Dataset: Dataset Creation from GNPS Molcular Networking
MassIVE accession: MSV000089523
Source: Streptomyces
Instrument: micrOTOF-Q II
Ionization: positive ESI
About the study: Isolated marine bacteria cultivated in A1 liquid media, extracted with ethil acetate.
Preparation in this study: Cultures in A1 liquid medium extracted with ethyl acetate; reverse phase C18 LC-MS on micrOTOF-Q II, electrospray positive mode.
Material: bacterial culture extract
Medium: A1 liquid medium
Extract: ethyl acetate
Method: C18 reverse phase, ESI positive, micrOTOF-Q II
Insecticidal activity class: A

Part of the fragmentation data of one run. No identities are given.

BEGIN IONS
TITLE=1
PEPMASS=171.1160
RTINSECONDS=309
97.0611 999
97.8899 53
97.9899 85
98.0975 201
99.0955 391
102.0439 222
114.0853 85
117.9249 111
123.0619 185
126.0090 201
126.0903 402
END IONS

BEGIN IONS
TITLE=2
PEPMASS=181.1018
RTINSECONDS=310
91.0495 386
91.8815 55
92.0424 133
93.0647 144
94.0503 228
95.0591 136
96.0624 150
97.0255 105
101.9752 55
102.0843 236
103.0532 594
104.0500 216
105.0724 105
107.0552 119
108.0558 125
109.0520 133
111.0371 67
113.9548 92
120.0669 117
121.0641 999
122.0908 266
129.0424 117
131.0499 64
133.0713 92
135.1010 119
146.0736 139
147.1051 133
164.0666 61
END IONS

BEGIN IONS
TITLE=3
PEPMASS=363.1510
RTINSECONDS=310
97.0641 261
109.0937 211
110.0642 254
119.0506 211
121.0614 999
130.0642 397
136.0690 279
137.0542 248
142.0832 192
146.0566 248
147.0636 484
152.0374 465
156.0412 354
166.9752 230
185.1035 261
206.0755 192
268.0998 186
277.0964 192
278.0357 279
279.3441 242
287.0854 236
301.0801 490
302.1346 205
305.0673 416
311.0673 254
316.1092 211
320.0726 192
324.0773 198
326.0823 192
326.2836 292
343.1238 292
345.1178 261
346.1095 397
347.1978 205
348.1029 391
361.1311 552
END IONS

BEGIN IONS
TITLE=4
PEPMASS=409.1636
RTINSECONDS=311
96.0402 98
104.9074 88
105.9746 98
107.0585 85
108.0514 111
124.0713 96
127.0744 142
130.0602 88
131.0644 106
147.0939 199
152.0737 93
254.0582 124
262.1694 124
270.3089 91
276.8065 88
277.1209 999
278.1103 272
279.1134 155
281.0251 145
292.9904 91
303.1242 124
307.1703 91
316.0533 85
320.0927 129
321.1190 93
337.0850 88
339.0644 119
344.1125 199
344.2042 119
361.0833 101
367.0499 202
367.1696 106
372.2812 93
380.1317 217
385.0635 205
407.1426 142
END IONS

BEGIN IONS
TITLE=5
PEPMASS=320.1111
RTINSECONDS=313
105.0548 242
109.0615 446
115.0535 547
116.9775 216
119.0373 115
121.0656 229
123.0889 261
124.0649 274
130.0627 999
131.0541 267
137.0423 255
140.0499 159
151.1333 248
158.0605 541
159.0684 235
193.0546 146
268.0692 248
271.1075 280
273.0648 280
275.0966 248
278.8161 210
282.9913 229
283.0921 363
284.1266 185
285.1114 420
287.0760 146
290.8837 216
300.1223 344
301.1049 592
302.1468 554
303.1410 496
304.1575 185
304.8771 115
305.1129 159
308.0759 166
318.0930 280
END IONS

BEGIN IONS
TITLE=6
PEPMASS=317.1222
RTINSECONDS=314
96.0451 200
98.0573 209
106.0631 90
108.0697 176
115.0802 143
120.0439 352
122.0829 127
130.0352 160
147.0607 176
154.0963 192
159.0854 262
234.9011 196
255.1753 123
257.0928 196
258.0808 319
258.1564 164
263.0848 143
263.1644 106
268.0859 176
270.1621 180
274.1135 278
280.0652 237
282.0852 266
283.0179 155
283.0819 225
284.0968 147
286.0824 200
298.1054 94
298.7189 82
299.1053 999
300.1094 491
300.9908 147
301.1071 471
302.1239 119
305.2538 74
315.1664 192
END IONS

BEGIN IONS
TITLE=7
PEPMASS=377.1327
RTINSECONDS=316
103.0463 500
111.0379 181
112.0312 197
114.0881 244
121.0601 999
122.0508 420
130.0503 159
136.0430 244
137.0609 159
147.0630 159
159.0835 234
248.0915 159
258.0605 191
259.1242 149
260.0254 197
272.9656 154
276.9630 229
279.0779 250
283.0844 282
291.0342 287
291.2483 181
301.0790 266
307.1351 271
310.1107 282
315.0321 213
316.0172 234
318.0986 202
320.0581 244
321.0447 181
325.1306 340
333.1524 197
355.8239 197
357.1970 223
358.0702 197
360.1716 202
361.0729 218
END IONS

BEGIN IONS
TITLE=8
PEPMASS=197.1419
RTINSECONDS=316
88.0234 58
91.0505 462
97.0587 311
98.0505 120
100.0777 186
107.0639 138
108.0902 129
109.0802 178
113.9591 222
120.1291 115
124.1042 160
125.0627 107
137.0605 999
139.0131 191
161.1074 155
169.0254 49
END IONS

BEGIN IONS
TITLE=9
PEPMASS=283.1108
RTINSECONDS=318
91.0610 292
94.0630 248
95.0410 149
96.0409 267
103.0520 143
105.0253 279
107.0377 62
110.1287 186
116.0482 192
120.0808 99
121.0540 527
123.0722 186
127.0671 298
130.0575 99
133.0800 192
160.0371 217
173.1219 385
252.0849 155
264.1273 273
265.0711 354
267.1366 292
271.0958 118
274.8489 56
276.1450 56
281.0865 230
283.1098 999
END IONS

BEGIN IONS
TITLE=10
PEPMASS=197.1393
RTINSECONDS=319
91.0493 999
92.0848 107
93.0606 204
94.0714 376
96.0775 199
97.0791 285
101.0485 177
103.0615 263
105.0423 124
106.0631 188
107.0554 360
108.0663 311
122.0563 317
123.0928 210
124.0002 64
125.0615 188
132.0785 150
133.0771 457
137.0587 156
169.1298 204
END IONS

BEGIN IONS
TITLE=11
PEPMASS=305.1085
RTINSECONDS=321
94.0562 16
98.0147 16
102.0629 16
108.0837 17
109.0342 18
110.0646 28
111.0332 15
122.0671 36
123.0728 36
124.0810 15
254.1152 15
260.0855 15
277.1122 360
278.1116 107
279.1110 35
287.1155 19
296.1222 14
305.1078 999
END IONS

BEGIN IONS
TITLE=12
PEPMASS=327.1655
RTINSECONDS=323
96.0483 323
100.0842 468
105.0509 427
108.0529 375
110.0619 853
114.0909 500
118.0565 687
122.0625 594
124.0381 385
130.0512 250
135.0961 458
139.0612 406
144.0462 271
144.1020 448
194.0898 510
251.0535 375
255.1187 385
256.0067 198
266.1414 708
270.0726 427
279.1251 354
281.0004 323
282.0626 500
285.2216 323
289.1116 416
290.0710 594
293.1213 479
294.0601 437
295.1138 229
296.0792 208
307.0722 718
309.1145 999
310.1030 521
311.1201 729
311.2456 281
325.1193 562
END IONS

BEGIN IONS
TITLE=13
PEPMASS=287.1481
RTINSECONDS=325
91.0526 18
94.0314 15
99.0498 19
100.0697 21
102.9966 10
103.0583 33
105.0361 31
106.0735 21
107.0427 11
108.0674 32
110.0671 13
111.0735 10
112.0728 16
114.0917 17
115.0466 12
120.0362 6
122.0709 35
123.0823 18
124.0823 14
139.0975 30
233.0912 13
251.0706 18
253.0890 15
254.0715 12
259.1534 7
261.9917 9
267.0876 40
269.0988 23
270.1564 14
271.1009 90
285.1360 16
287.1506 999
END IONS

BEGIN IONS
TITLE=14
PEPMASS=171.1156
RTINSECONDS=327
72.0260 75
86.0915 267
90.9695 66
96.9024 89
97.0623 600
98.0933 999
99.0276 178
99.0949 197
102.0437 225
103.0390 113
110.0651 127
111.0514 122
112.0363 206
112.1168 66
113.0202 202
114.0903 764
115.0461 178
115.0940 178
125.1059 267
126.0317 277
126.0904 361
127.0400 206
127.0833 188
128.0462 183
129.0435 300
156.0457 356
END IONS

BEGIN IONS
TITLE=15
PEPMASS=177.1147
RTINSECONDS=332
96.0379 115
101.0346 77
102.0567 131
103.0502 999
104.0508 42
106.0614 110
115.0577 42
118.0648 87
120.0540 98
129.0526 209
130.0635 926
131.0659 136
162.1085 77
END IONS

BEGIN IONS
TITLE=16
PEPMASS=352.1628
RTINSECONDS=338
111.0450 66
112.0329 182
122.0614 153
131.0343 235
136.0583 210
137.0640 157
157.0752 198
161.0735 169
261.0536 99
265.1016 50
266.0926 178
269.0847 87
273.1782 87
274.0847 178
274.1873 153
281.0802 194
286.1151 293
287.0355 165
289.0565 182
290.0868 182
294.0966 54
299.1059 132
310.0308 87
313.3053 206
314.1800 87
316.0632 58
317.1628 194
333.0726 244
334.2206 149
335.0588 41
337.1096 145
347.1110 182
348.1613 58
348.7318 62
350.1760 235
352.1627 999
END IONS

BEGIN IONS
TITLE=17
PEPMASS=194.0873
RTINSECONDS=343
89.0304 45
95.0585 55
96.0816 49
97.0752 73
98.0592 57
104.0555 44
105.0594 72
106.0674 184
107.0472 999
109.0462 57
111.0308 41
114.0934 121
115.0488 116
116.0522 49
117.0546 170
124.1062 62
131.0547 46
133.0615 45
134.0574 345
135.0449 94
139.1210 51
146.0561 50
152.0699 76
END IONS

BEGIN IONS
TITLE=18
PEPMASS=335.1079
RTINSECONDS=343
98.0169 48
111.0762 42
119.0577 55
126.0465 56
155.1073 42
260.9957 51
266.1012 44
271.1086 115
272.0783 44
273.1313 42
274.1150 43
275.1042 150
283.1187 45
287.1372 42
291.2250 43
295.0577 43
301.0927 56
302.1180 43
305.1287 51
306.0703 44
309.0895 62
315.0885 41
332.9193 44
333.1103 999
END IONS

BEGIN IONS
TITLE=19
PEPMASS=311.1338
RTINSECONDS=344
102.9632 50
103.0384 999
114.0920 142
133.0941 124
134.0101 57
137.0654 142
147.0673 149
249.9995 128
250.0981 171
265.1828 135
267.1108 117
270.1023 89
276.0535 135
278.2177 60
279.0267 103
281.1241 142
291.0029 75
291.1248 260
293.1308 146
293.6852 60
294.1007 121
295.1060 135
296.0919 100
297.1478 476
300.2061 92
308.1355 124
309.1680 124
END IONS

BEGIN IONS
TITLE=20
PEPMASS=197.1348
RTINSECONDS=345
95.0854 60
96.0378 56
97.0687 156
98.0558 403
99.9378 62
100.0710 999
101.0754 149
106.0610 67
107.9504 71
108.0508 87
109.0491 74
110.1160 76
111.0371 67
112.0329 68
112.1249 76
113.0961 60
119.0693 60
121.0663 67
124.1108 674
125.0709 93
126.0404 130
126.1146 74
129.0516 74
130.0597 48
133.0871 79
136.0536 70
137.0625 105
139.1298 57
141.1360 358
152.1053 110
153.0705 74
154.0666 384
155.0805 79
169.1356 105
181.0842 48
197.1317 93
END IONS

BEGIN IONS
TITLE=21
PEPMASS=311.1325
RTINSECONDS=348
97.0728 118
103.0429 999
104.0200 55
107.0781 208
109.0876 316
111.0575 170
114.0977 191
119.0718 236
125.0933 111
130.0611 139
130.1656 153
132.0356 146
144.0791 108
173.0463 118
195.1133 90
203.1071 104
251.0685 94
251.1371 108
264.0802 139
265.1805 142
266.0831 128
267.0232 66
269.0177 177
274.7689 66
276.0675 125
281.1797 83
283.2355 125
292.1454 170
293.1878 222
294.0853 55
295.2213 184
308.8661 59
309.2037 170
END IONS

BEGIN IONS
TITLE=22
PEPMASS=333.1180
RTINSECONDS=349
91.0491 31
95.0458 13
103.0530 48
107.0707 20
109.0834 15
115.0536 17
122.0733 15
123.0857 19
130.0264 21
133.0436 18
134.0534 24
141.0552 21
141.1436 21
146.0569 17
151.0464 18
252.0817 18
261.1632 22
270.0873 25
271.1083 19
272.1413 21
273.1199 24
274.0934 14
275.1031 96
276.1217 26
278.0468 20
286.1107 15
292.1412 16
297.1021 19
302.3049 17
304.1154 23
313.1448 19
314.1154 20
315.1196 23
317.0822 18
331.1001 22
333.1151 999
END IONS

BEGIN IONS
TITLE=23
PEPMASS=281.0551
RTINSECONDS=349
105.0434 52
106.0625 95
120.0815 85
122.0700 74
123.0775 317
124.0797 73
131.0599 177
132.0633 285
133.0743 41
146.0820 47
147.0916 999
148.0960 224
281.0545 349
END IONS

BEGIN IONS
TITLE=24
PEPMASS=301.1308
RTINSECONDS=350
103.0545 93
104.0439 79
108.0739 43
118.0571 48
120.0950 49
130.0644 752
131.0653 120
142.0587 46
195.0903 41
264.1290 48
265.0966 70
267.0756 52
267.1511 43
268.0201 41
281.1293 56
283.1362 55
283.7020 45
284.1019 434
285.1182 999
286.1049 119
END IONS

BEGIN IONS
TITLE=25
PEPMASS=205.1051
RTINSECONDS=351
91.0502 175
103.0522 633
104.0545 150
105.0646 104
114.0431 142
117.0561 59
118.0639 59
120.0797 999
121.0822 64
131.0519 51
132.0768 86
END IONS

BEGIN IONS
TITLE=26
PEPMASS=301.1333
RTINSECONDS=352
94.0595 50
102.0510 101
103.0502 84
105.0971 41
107.0734 56
115.0572 111
122.0607 77
126.0362 49
130.0641 870
130.1556 64
131.0670 258
134.0622 78
140.0439 51
142.0652 94
191.9656 59
195.0945 110
261.1178 66
265.9773 43
267.1046 71
267.2636 42
281.1388 52
283.1388 46
284.0978 622
285.1208 999
301.1303 148
END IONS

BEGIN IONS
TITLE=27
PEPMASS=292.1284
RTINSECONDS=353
91.0519 856
98.0200 202
100.0688 161
102.0430 193
103.0525 999
104.0442 220
105.0453 202
107.0466 197
109.0799 251
111.0825 157
115.0682 296
117.0376 148
118.0449 202
120.0725 224
125.0301 233
128.0578 170
130.0510 139
134.0410 233
138.8405 139
146.0575 300
148.0283 228
161.1032 237
179.1122 193
200.1282 179
202.1987 170
231.1202 484
247.0864 143
259.1595 157
261.1306 188
264.0953 215
273.0784 170
274.1003 273
275.0931 439
276.0990 336
277.0777 193
290.1028 202
END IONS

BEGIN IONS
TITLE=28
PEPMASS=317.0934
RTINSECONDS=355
91.0515 139
102.0866 894
103.0939 151
104.0483 126
105.0299 136
106.0259 108
107.0651 102
110.0544 148
111.0516 108
115.0406 176
117.0694 157
122.0844 163
128.0468 102
130.0639 410
132.0806 200
133.0418 108
138.9595 117
159.0695 117
161.0597 105
253.1376 148
254.0414 111
260.0977 114
263.1063 154
266.0865 126
270.0929 244
282.1573 105
283.1082 154
284.0971 422
287.1297 160
290.1380 148
298.1161 225
299.0982 459
299.2081 108
300.1232 136
304.0707 108
315.1337 999
END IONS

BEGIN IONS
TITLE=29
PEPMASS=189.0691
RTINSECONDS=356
89.0323 224
89.8970 166
90.9739 68
91.0474 291
93.1253 68
95.9933 83
97.0023 442
98.0180 193
98.9589 73
100.0124 224
103.0493 989
105.0606 151
107.0425 57
109.0890 135
110.0538 229
113.0436 744
113.9807 245
114.1299 62
115.0589 255
116.0451 999
117.0438 276
118.0583 219
126.0079 94
130.0631 156
131.0488 219
143.0890 57
144.0310 203
145.0858 182
157.0820 130
162.0535 603
END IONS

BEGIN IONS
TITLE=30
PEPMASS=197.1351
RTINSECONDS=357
94.0618 48
97.0411 107
98.0562 999
99.0649 45
100.0714 232
108.0784 43
109.0861 107
124.1111 544
125.1027 64
137.0693 43
141.1359 141
154.0751 102
169.1338 119
END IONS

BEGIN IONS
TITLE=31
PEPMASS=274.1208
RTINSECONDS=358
98.0556 999
99.0606 56
100.0699 42
104.0477 76
106.0661 99
107.0703 51
113.0712 42
114.0267 45
115.0544 170
116.0592 88
117.0501 44
120.0883 41
122.0879 48
123.0501 48
124.1135 199
126.1150 41
129.0653 78
130.0634 153
131.0736 45
154.0715 91
197.1218 167
255.1102 232
256.1125 134
257.1248 77
274.1199 114
END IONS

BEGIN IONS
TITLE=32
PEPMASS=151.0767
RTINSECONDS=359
63.6081 245
107.0447 999
123.0812 336
135.2625 112
END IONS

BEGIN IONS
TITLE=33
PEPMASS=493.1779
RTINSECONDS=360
91.0456 111
97.0373 124
113.0351 179
120.0826 108
130.0349 127
136.0751 108
158.0932 122
265.1245 145
267.1838 115
268.0424 230
271.0893 136
274.1310 147
283.1292 133
289.0372 165
291.1253 160
297.0477 536
299.0735 120
315.0606 658
326.0804 113
338.0887 325
340.0508 113
353.0677 113
371.1090 140
372.1108 138
380.1203 108
394.1306 127
416.0836 108
417.1328 131
448.1591 142
465.1754 999
466.2021 131
475.0999 104
478.1151 133
488.1825 262
489.1934 298
491.1299 298
END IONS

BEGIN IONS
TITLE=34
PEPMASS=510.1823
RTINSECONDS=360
98.0554 294
103.0503 243
108.0746 227
110.0904 206
115.0347 214
120.0781 336
126.1128 210
255.9634 235
261.1297 437
270.0316 231
283.0907 449
284.0446 386
293.0099 218
294.0532 269
296.0473 919
300.1343 227
302.0797 361
306.0371 235
314.0600 407
315.0558 323
339.1141 227
345.1173 210
374.1284 231
411.1214 201
418.1753 336
446.1477 243
449.1034 655
465.1783 227
480.1601 201
482.1720 890
483.1774 357
492.1765 369
493.5005 327
495.1856 327
508.1506 487
510.1819 999
END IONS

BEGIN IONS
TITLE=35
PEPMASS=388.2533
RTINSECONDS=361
98.0544 154
107.0546 162
109.0654 329
113.0380 358
115.0482 179
128.0513 162
136.9835 187
142.0706 183
149.0362 167
155.0812 211
165.1091 207
267.0976 171
274.0930 236
283.1295 175
289.0871 171
294.0742 175
295.1429 158
303.1099 158
308.9750 382
317.2240 158
325.1251 171
326.1216 162
327.0818 162
336.0823 183
338.0249 171
344.1204 175
345.1281 167
346.1375 154
347.0355 162
348.0052 183
354.0783 345
367.0285 175
368.1885 154
370.1208 167
372.1519 260
386.1262 999
END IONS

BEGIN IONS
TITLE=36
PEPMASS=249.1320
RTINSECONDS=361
91.0500 999
92.0526 137
93.0599 65
94.0612 189
97.0391 106
102.0402 48
103.0516 739
104.0451 102
105.0605 113
113.0378 267
114.0413 144
117.0559 108
118.0613 65
119.0667 60
120.0784 543
128.0433 98
129.0482 75
130.0361 69
130.0867 50
133.0804 41
143.0773 43
146.0581 139
155.0528 48
175.1371 76
207.2235 46
END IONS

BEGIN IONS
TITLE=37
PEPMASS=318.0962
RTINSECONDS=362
95.0090 113
105.0287 138
106.0645 108
109.0416 105
115.0517 100
118.0290 115
120.0779 85
125.0668 120
130.0651 238
132.0818 93
146.0972 73
154.0454 78
172.0061 113
182.1673 90
186.0533 105
200.0767 128
254.0820 148
255.1255 78
257.0874 120
261.0925 78
266.0627 75
268.1003 98
270.0966 108
271.1252 145
276.1101 163
280.0968 123
284.0994 283
285.0803 90
295.8728 103
299.1167 358
300.1158 298
301.1316 153
302.0873 275
303.0744 999
304.0756 355
316.1299 210
END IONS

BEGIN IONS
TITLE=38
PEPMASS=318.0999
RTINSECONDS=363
103.0442 56
105.0708 63
106.0607 96
110.0617 51
114.0842 52
118.0364 46
121.0810 57
124.0743 45
126.0674 56
128.0439 41
130.0640 47
131.0593 46
242.1383 57
252.0818 53
255.0788 92
256.0871 62
257.1035 47
258.0887 61
270.1065 73
271.0831 103
273.1147 45
274.1118 59
276.1023 49
282.1218 46
285.0741 59
286.0972 51
287.0798 74
298.1056 132
298.9850 53
299.0972 166
300.0971 45
301.1328 51
303.0735 831
304.0728 309
305.0566 53
318.0967 999
END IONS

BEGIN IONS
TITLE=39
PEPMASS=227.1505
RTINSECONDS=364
95.0884 137
96.0838 127
97.0543 255
98.0362 111
100.1115 156
103.0562 267
106.0566 172
108.0553 111
109.0581 156
110.0562 277
112.0347 124
113.0678 999
114.0594 531
114.9606 95
115.0446 89
116.0512 261
117.0120 115
120.0588 89
122.0579 162
123.0911 165
124.0451 137
126.1347 178
128.0631 95
137.1174 162
140.0486 146
147.0501 92
153.0642 153
153.1334 229
154.0787 102
155.0716 127
164.0198 130
168.1053 124
170.1052 159
181.1330 169
182.0827 220
211.1009 204
END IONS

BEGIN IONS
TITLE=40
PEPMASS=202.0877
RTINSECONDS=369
101.0357 291
115.0485 999
116.9920 42
117.0512 222
130.0663 396
131.1033 143
132.0700 227
END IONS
